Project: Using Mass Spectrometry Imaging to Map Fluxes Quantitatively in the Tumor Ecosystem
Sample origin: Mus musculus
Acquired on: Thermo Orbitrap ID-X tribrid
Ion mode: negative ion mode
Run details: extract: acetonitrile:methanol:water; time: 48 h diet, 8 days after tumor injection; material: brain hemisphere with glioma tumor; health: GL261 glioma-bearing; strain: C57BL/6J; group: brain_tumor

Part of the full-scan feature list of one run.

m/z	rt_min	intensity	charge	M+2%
288.778	4.32	2.3e3	-	-
171.832	4.32	2.3e3	-	-
96.922	4.32	2.1e3	-	-
115.004	4.32	1.9e3	-	-
100.012	4.32	1.9e3	-	-
223.029	4.32	1.8e3	-	-
108.902	4.32	1.6e3	-	-
136.899	4.32	1.5e3	-	-
134.865	4.35	1.0e4	-	-
199.038	4.35	1.0e4	-	-
212.023	4.35	8.4e3	-	-
163.025	4.35	4.9e3	-	-
174.956	4.35	4.7e3	-	-
205.083	4.35	3.7e3	-	-
201.035	4.35	3.5e3	-	-
193.072	4.35	3.0e3	-	-
614.287	4.35	2.7e3	2	-
288.909	4.35	2.7e3	-	-
143.071	4.35	2.4e3	-	-
172.001	4.35	1.9e3	-	-
171.102	4.35	1.7e3	-	-
96.993	4.35	1.6e3	-	-
266.089	4.38	4.9e3	-	-
93.019	4.38	3.4e3	-	-
87.003	4.38	3.2e3	-	-
148.033	4.38	2.1e3	-	-
569.166	4.38	2.0e3	-	-
88.004	4.38	1.6e3	-	-
71.014	4.41	1.3e4	-	-
179.054	4.41	9.9e3	-	-
166.052	4.41	6.6e3	-	-
130.931	4.41	6.3e3	-	-
99.008	4.41	4.7e3	-	-
165.040	4.41	4.1e3	-	-
361.007	4.41	3.4e3	-	-
209.067	4.41	2.9e3	-	-
111.008	4.41	2.8e3	-	-
164.064	4.41	2.7e3	-	-
293.114	4.41	1.8e3	-	-
157.014	4.41	1.4e3	-	-
190.036	4.44	1.2e4	-	-
632.174	4.44	9.6e3	1	12
211.039	4.44	5.5e3	-	-
474.843	4.44	5.3e3	-	-
145.014	4.44	4.6e3	-	-
178.051	4.44	4.4e3	-	-
96.976	4.44	3.4e3	-	-
365.036	4.44	3.4e3	-	-
80.965	4.44	3.1e3	-	-
168.050	4.44	2.9e3	-	-
283.030	4.44	2.9e3	-	-
136.040	4.44	2.7e3	-	-
546.936	4.44	2.1e3	-	-
79.957	4.44	2.1e3	-	-
354.960	4.44	2.1e3	-	-
273.883	4.44	1.9e3	-	-
347.025	4.44	1.8e3	-	-
246.110	4.44	1.8e3	-	-
183.025	4.44	1.8e3	-	-
182.032	4.44	1.7e3	-	-
438.985	4.44	1.7e3	-	-
360.011	4.44	1.5e3	-	-
383.047	4.48	7.3e3	-	-
75.009	4.48	7.1e3	-	-
322.009	4.48	6.1e3	-	-
147.028	4.48	5.6e3	-	-
154.945	4.48	5.4e3	-	-
371.083	4.48	5.1e3	-	-
401.057	4.48	4.9e3	-	-
603.785	4.48	4.4e3	2	-
194.903	4.48	3.5e3	-	-
150.039	4.48	3.3e3	-	-
372.971	4.48	3.3e3	-	-
253.031	4.48	3.3e3	-	-
390.981	4.48	2.6e3	-	-
805.383	4.48	2.3e3	3	-
175.061	4.48	2.3e3	-	-
353.021	4.48	2.1e3	-	-
350.860	4.48	1.9e3	-	-
275.935	4.48	1.9e3	-	-
450.948	4.48	1.7e3	-	-
397.865	4.48	1.5e3	-	-
272.883	4.51	9.5e3	-	-
383.046	4.51	7.4e3	-	-
195.906	4.51	5.1e3	-	-
251.068	4.51	5.0e3	-	-
222.098	4.51	4.6e3	-	-
169.098	4.51	3.6e3	-	-
340.071	4.51	3.4e3	-	-
207.051	4.51	3.2e3	-	-
335.902	4.51	3.1e3	-	-
96.960	4.51	1.7e3	-	-
277.931	4.51	1.6e3	-	-
209.030	4.54	2.0e4	-	-
87.009	4.54	1.4e4	-	-
128.035	4.54	1.3e4	-	-
99.926	4.54	8.6e3	-	-
165.040	4.54	8.6e3	-	-
252.066	4.54	7.3e3	-	-
78.967	4.54	6.1e3	-	-
